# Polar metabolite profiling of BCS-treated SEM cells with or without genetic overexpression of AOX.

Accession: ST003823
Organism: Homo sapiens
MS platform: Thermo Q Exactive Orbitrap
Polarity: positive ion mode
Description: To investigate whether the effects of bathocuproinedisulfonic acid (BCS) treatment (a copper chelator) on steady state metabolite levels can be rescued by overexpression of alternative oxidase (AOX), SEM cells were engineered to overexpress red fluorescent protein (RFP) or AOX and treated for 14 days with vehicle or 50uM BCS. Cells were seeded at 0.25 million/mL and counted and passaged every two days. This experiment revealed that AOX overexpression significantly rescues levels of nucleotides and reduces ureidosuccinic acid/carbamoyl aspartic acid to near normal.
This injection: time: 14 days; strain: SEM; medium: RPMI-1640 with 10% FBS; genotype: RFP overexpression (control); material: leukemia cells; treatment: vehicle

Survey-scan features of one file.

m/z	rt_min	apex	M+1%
990.909	12.04	5.7e4	-
561.965	12.04	5.4e4	-
97.027	12.04	5.2e4	-
466.011	12.04	4.4e4	-
566.922	12.04	3.7e4	-
365.081	12.04	3.5e4	-
444.030	12.07	2.9e5	10
563.946	12.07	1.0e5	-
528.925	12.07	6.7e4	-
621.438	12.07	5.9e4	-
340.061	12.07	4.8e4	-
569.950	12.07	4.1e4	-
522.923	12.07	3.9e4	-
389.031	12.09	2.0e5	-
405.006	12.09	6.8e4	-
370.096	12.12	1.0e5	-
709.642	12.12	8.3e4	-
417.968	12.12	7.3e4	-
292.981	12.12	7.1e4	-
621.313	12.12	6.5e4	-
375.051	12.12	4.3e4	-
698.965	12.12	4.1e4	-
256.030	12.14	1.1e5	-
297.055	12.14	1.0e5	-
310.008	12.14	1.0e5	-
175.180	12.14	8.5e4	-
422.034	12.14	4.0e4	-
289.980	12.14	3.9e4	-
314.963	12.14	3.7e4	-
372.033	12.17	4.4e4	-
830.670	12.17	4.1e4	-
264.071	12.17	3.7e4	-
215.016	12.19	4.0e5	-
236.998	12.19	8.5e4	-
435.977	12.19	5.0e4	-
230.990	12.19	4.0e4	-
706.076	12.22	1.1e5	-
706.649	12.22	3.9e4	-
416.984	12.22	3.6e4	-
827.917	12.25	1.9e5	118
710.358	12.25	1.5e5	-
243.054	12.25	1.0e5	-
710.645	12.25	6.4e4	-
455.022	12.25	5.1e4	-
341.001	12.25	4.8e4	-
250.051	12.25	3.8e4	-
158.094	12.25	3.6e4	-
710.072	12.27	2.4e5	-
710.215	12.27	2.2e5	-
709.785	12.27	2.0e5	-
385.046	12.27	1.8e5	-
606.083	12.27	1.1e5	-
705.933	12.27	8.2e4	-
993.099	12.27	6.2e4	-
706.506	12.27	5.7e4	-
152.056	12.27	4.9e4	-
828.085	12.30	2.3e5	81
278.974	12.30	1.3e5	-
993.901	12.30	1.1e5	-
994.102	12.30	6.3e4	-
823.423	12.30	5.4e4	-
296.984	12.30	5.2e4	-
458.921	12.30	3.6e4	-
628.061	12.30	3.5e4	-
345.049	12.32	1.4e5	31
993.701	12.32	1.2e5	-
284.991	12.32	1.1e5	-
176.139	12.32	1.0e5	-
483.972	12.32	9.6e4	-
271.006	12.32	9.5e4	-
286.979	12.32	5.3e4	-
543.958	12.32	4.2e4	-
824.091	12.32	4.2e4	-
994.302	12.32	3.9e4	-
320.000	12.35	3.0e5	13
993.500	12.35	1.4e5	-
270.148	12.35	1.1e5	-
259.938	12.35	9.6e4	-
706.363	12.35	8.9e4	-
387.041	12.35	7.2e4	-
710.501	12.35	6.8e4	-
477.967	12.35	5.5e4	-
322.033	12.35	4.8e4	-
210.100	12.35	4.7e4	-
521.937	12.35	4.7e4	-
243.965	12.37	5.4e5	8
505.958	12.37	3.1e5	-
189.160	12.37	2.8e5	11
304.022	12.37	1.6e5	16
499.949	12.37	9.7e4	-
505.974	12.37	8.8e4	-
823.758	12.37	7.0e4	-
507.961	12.37	5.8e4	-
546.987	12.37	5.3e4	-
383.020	12.37	5.1e4	-
361.026	12.37	4.6e4	-
127.111	12.37	3.5e4	-
993.300	12.40	9.2e4	-
823.590	12.40	8.8e4	-
823.924	12.40	6.4e4	-
292.988	12.40	4.8e4	-
206.055	12.40	4.3e4	-
705.789	12.40	4.1e4	-
378.065	12.40	3.8e4	-
361.039	12.42	6.4e4	-
827.750	12.42	6.2e4	-
112.050	12.42	6.0e4	-
240.142	12.42	5.1e4	-
313.175	12.42	3.7e4	-
328.074	12.45	4.6e5	10
234.077	12.45	2.0e5	-
263.087	12.45	1.3e5	-
344.047	12.45	8.3e4	-
527.940	12.45	5.5e4	-
191.139	12.47	4.3e4	-
115.086	12.50	2.9e5	-
464.939	12.50	7.7e4	-
70.065	12.50	6.8e4	-
830.504	12.50	5.7e4	-
218.987	12.50	5.3e4	-
370.096	12.50	4.8e4	-
286.116	12.53	3.6e4	-
431.382	12.53	3.6e4	-
402.086	12.55	8.0e4	-
708.505	12.55	3.5e4	-
407.041	12.58	5.6e4	-
142.948	12.58	4.5e4	-
369.247	12.60	1.3e5	20
221.003	12.60	5.2e4	-
296.044	12.60	3.7e4	-
424.100	12.65	8.2e4	-
584.136	12.71	3.6e4	-
144.102	12.78	1.8e5	-
161.128	12.81	4.6e5	7
173.117	12.89	3.6e4	-
308.090	12.91	3.7e4	-
188.128	12.94	4.6e4	-
175.144	12.94	4.5e4	-
586.991	12.96	8.0e4	26
567.943	12.96	5.3e4	-
545.964	12.99	1.8e5	33
563.974	12.99	9.3e4	24
405.007	12.99	7.6e4	-
561.941	12.99	6.0e4	-
598.066	12.99	5.1e4	-
562.990	12.99	5.0e4	-
618.319	12.99	3.9e4	-
545.983	13.02	3.8e4	-
243.158	13.04	4.3e4	-
830.419	13.07	4.7e4	-
621.188	13.07	3.8e4	-
152.056	13.12	7.2e4	-
366.064	13.12	4.0e4	-
186.149	13.12	3.7e4	-
101.071	13.27	3.4e5	-
127.061	13.35	5.9e4	-
125.107	13.35	4.7e4	-
988.699	13.40	7.0e4	-
988.463	13.40	4.4e4	-
199.091	13.53	7.5e4	-
131.089	13.53	4.8e4	-
177.109	13.56	5.7e4	-
828.586	13.56	4.0e4	-
90.094	13.58	1.1e5	-
347.071	13.58	6.3e4	-
988.817	13.58	4.5e4	-
136.100	13.61	1.3e5	-
154.130	13.61	6.7e4	-
84.081	13.61	6.6e4	-
988.642	13.61	4.8e4	-
154.123	13.64	2.3e5	-
246.181	13.64	2.0e5	-
476.195	13.64	1.6e5	-
137.116	13.64	1.2e5	-
388.021	13.64	8.5e4	-
153.091	13.64	8.0e4	-
84.044	13.64	5.9e4	-
681.088	13.64	4.5e4	-
464.003	13.64	4.0e4	-
240.050	13.64	4.0e4	-
211.133	13.64	3.9e4	-
250.050	13.64	3.5e4	-
366.038	13.66	3.4e5	14
276.070	13.66	2.1e5	-
286.055	13.66	2.0e5	-
194.044	13.66	1.3e5	-
687.104	13.66	1.1e5	-
258.060	13.66	1.0e5	-
212.055	13.66	9.9e4	-
401.048	13.66	7.8e4	-
555.143	13.66	7.4e4	-
468.180	13.66	5.5e4	-
382.014	13.66	5.1e4	-
407.053	13.66	4.7e4	-
422.034	13.66	4.2e4	-
179.064	13.66	3.8e4	-
385.071	13.69	7.0e4	-
100.087	13.71	1.4e5	-
423.030	13.71	4.7e4	-
779.876	13.79	4.2e4	-
714.637	13.82	7.9e4	-
779.420	13.82	7.0e4	-
857.161	13.82	3.6e4	-
779.511	13.87	7.6e4	-
832.235	13.87	3.9e4	-
779.603	13.89	9.5e4	-
175.107	13.95	5.5e4	-
714.971	13.95	4.3e4	-
175.109	13.97	1.6e5	-
857.259	13.97	3.7e4	-
142.948	13.97	3.6e4	-
70.065	14.00	1.6e5	-
714.720	14.00	9.3e4	-
714.470	14.00	6.2e4	137
123.117	14.00	3.8e4	-
253.096	14.02	6.4e4	-
211.096	14.02	6.1e4	-
136.105	14.02	4.5e4	-
448.348	14.02	3.6e4	-
179.091	14.05	5.9e4	-
293.174	14.05	4.6e4	-
157.086	14.05	4.4e4	-
779.328	14.05	4.4e4	-
154.049	14.05	3.5e4	-
158.092	14.07	3.0e5	9
130.097	14.07	2.2e5	-
70.065	14.07	1.7e5	-
219.082	14.07	1.6e5	-
116.070	14.07	1.4e5	-
185.135	14.07	1.0e5	-
714.553	14.07	9.1e4	-
175.131	14.07	5.8e4	-
196.126	14.07	4.8e4	-
213.075	14.07	4.8e4	-
175.104	14.07	4.2e4	-
457.302	14.07	3.7e4	-
175.127	14.10	2.3e5	-
218.186	14.10	1.5e5	-
779.784	14.10	9.1e4	-
175.056	14.10	7.0e4	-
371.210	14.10	4.4e4	-
461.357	14.10	4.1e4	-
381.219	14.10	4.0e4	-
192.167	14.10	3.6e4	-
197.101	14.13	4.6e5	-
184.130	14.13	2.3e5	-
175.125	14.13	1.6e5	-
185.118	14.13	1.5e5	-
175.129	14.13	1.0e5	-
229.090	14.13	8.0e4	-
187.131	14.13	6.5e4	-
238.114	14.13	6.2e4	-
779.693	14.13	5.1e4	-
254.092	14.13	4.8e4	-
122.084	14.13	4.0e4	-
98.096	14.13	3.9e4	-
176.116	14.15	5.2e5	-
207.109	14.15	2.1e5	-
138.105	14.15	1.2e5	-
167.103	14.15	1.0e5	-
175.180	14.15	9.4e4	-
157.108	14.15	5.4e4	-
219.108	14.15	4.2e4	-
75.075	14.18	8.2e4	-
197.153	14.20	3.6e4	-
710.501	14.23	6.1e4	-
179.035	14.23	4.1e4	-
178.107	14.25	4.1e4	-
428.034	14.36	4.0e4	-
177.148	14.41	4.1e4	-
189.134	14.54	1.1e5	-
617.943	14.77	5.3e4	-
322.909	14.82	3.5e4	-
72.081	14.90	2.4e5	-
184.181	14.90	9.5e4	-
709.642	14.95	3.8e4	-
993.700	14.98	4.8e4	-
87.104	14.98	4.3e4	-
168.138	14.98	4.1e4	-
230.175	15.01	3.6e4	-
993.500	15.06	4.0e4	-
431.382	15.06	3.7e4	-
154.044	15.08	1.3e5	-
464.371	15.08	4.1e4	-
257.932	15.11	1.2e5	-
262.888	15.14	5.1e4	-
710.501	15.16	3.9e4	-
456.937	15.29	4.7e4	-
714.554	15.34	4.1e4	-
200.128	15.60	4.5e4	-
276.195	15.60	4.2e4	-
193.002	15.63	4.3e4	-
89.107	15.71	2.1e5	-
173.117	15.76	3.6e4	-
296.044	15.84	5.6e4	-
185.153	15.99	3.6e4	-
180.044	16.02	8.7e4	-
82.014	16.02	4.4e4	-
828.252	16.15	3.8e4	-
257.967	16.28	4.1e4	-
346.980	16.28	3.6e4	-
256.983	16.33	3.6e4	-
141.051	16.43	3.6e4	-
221.017	16.46	3.8e4	-
176.103	16.49	9.0e4	-
233.967	16.51	5.1e4	-
311.944	16.54	6.0e4	-
143.106	16.75	3.9e4	-
158.165	16.77	2.2e5	-
274.994	16.77	5.7e4	-
367.092	16.80	5.1e4	-
176.139	16.80	3.6e4	-
375.935	16.90	6.8e4	-
452.879	16.90	5.5e4	-
164.103	17.01	2.2e5	-
828.084	17.03	3.5e4	-
378.899	17.22	3.9e4	-
351.936	17.27	8.7e4	-
297.959	17.29	6.5e4	-
119.039	17.32	4.5e4	-
231.159	17.32	3.6e4	-
197.017	17.35	7.9e4	-
438.839	17.37	4.3e4	-
198.001	17.42	6.6e4	-
162.929	17.45	4.5e4	-
120.972	17.45	3.6e4	-
143.039	17.48	1.5e5	-
709.785	17.48	3.8e4	-
374.901	17.53	1.4e5	18
296.925	17.53	1.1e5	-
136.950	17.53	6.1e4	-
422.864	17.53	3.5e4	-
273.960	17.55	4.8e4	-
163.133	17.61	2.1e5	-
203.955	17.61	3.9e4	-
129.138	17.63	1.9e5	-
186.944	17.63	1.0e5	-
161.050	17.63	7.0e4	-
268.893	17.63	6.7e4	-
218.948	17.63	6.0e4	-
362.896	17.63	4.4e4	-
287.221	17.63	3.9e4	-
164.930	17.63	3.7e4	-
374.856	17.66	6.0e4	-
177.054	17.69	5.2e4	-
652.754	17.69	3.9e4	-
140.971	17.76	2.8e5	-
462.145	17.76	5.7e4	-
223.063	17.76	5.0e4	-
152.128	17.79	8.8e4	-
162.953	17.79	7.6e4	-
169.122	17.79	6.3e4	-
226.936	17.81	7.8e4	-
242.914	17.81	6.2e4	-
233.174	17.81	5.6e4	-
84.963	17.86	2.2e5	-
149.059	17.86	1.8e5	-
250.891	17.86	1.3e5	-
128.938	17.86	1.1e5	-
308.885	17.88	1.3e5	-
528.886	17.88	1.2e5	-
484.894	17.88	1.1e5	-
393.289	17.88	7.5e4	-
320.903	17.91	3.1e5	-
170.950	17.91	3.0e5	-
292.876	17.91	3.0e5	-
466.854	17.91	2.8e5	-
239.088	17.91	2.3e5	-
332.868	17.91	2.0e5	-
226.904	17.91	1.7e5	-
699.790	17.93	4.7e5	-
128.913	17.93	4.7e5	-
509.849	17.93	4.0e5	-
972.713	17.93	3.8e5	-
805.754	17.93	3.4e5	-
739.308	17.93	3.1e5	93
173.078	17.93	3.0e5	-
128.944	17.93	2.8e5	-
297.920	17.93	2.6e5	-
845.266	17.93	2.3e5	-
273.167	17.93	2.3e5	-
926.781	17.93	1.9e5	-
447.345	17.93	1.8e5	-
814.271	17.93	1.8e5	-
209.942	17.93	1.3e5	-
91.420	17.93	9.2e4	-
79.646	17.93	7.8e4	-
234.929	17.96	5.9e5	-
274.924	17.96	5.4e5	-
169.949	17.96	4.7e5	-
128.945	17.96	4.5e5	-
758.811	17.96	3.9e5	-
700.761	17.96	3.1e5	-
213.146	17.96	3.0e5	-
356.912	17.96	2.9e5	-
753.739	17.96	2.5e5	-
248.930	17.96	2.3e5	-
795.731	17.96	2.2e5	-
298.921	17.96	1.8e5	-
398.838	17.96	1.8e5	-
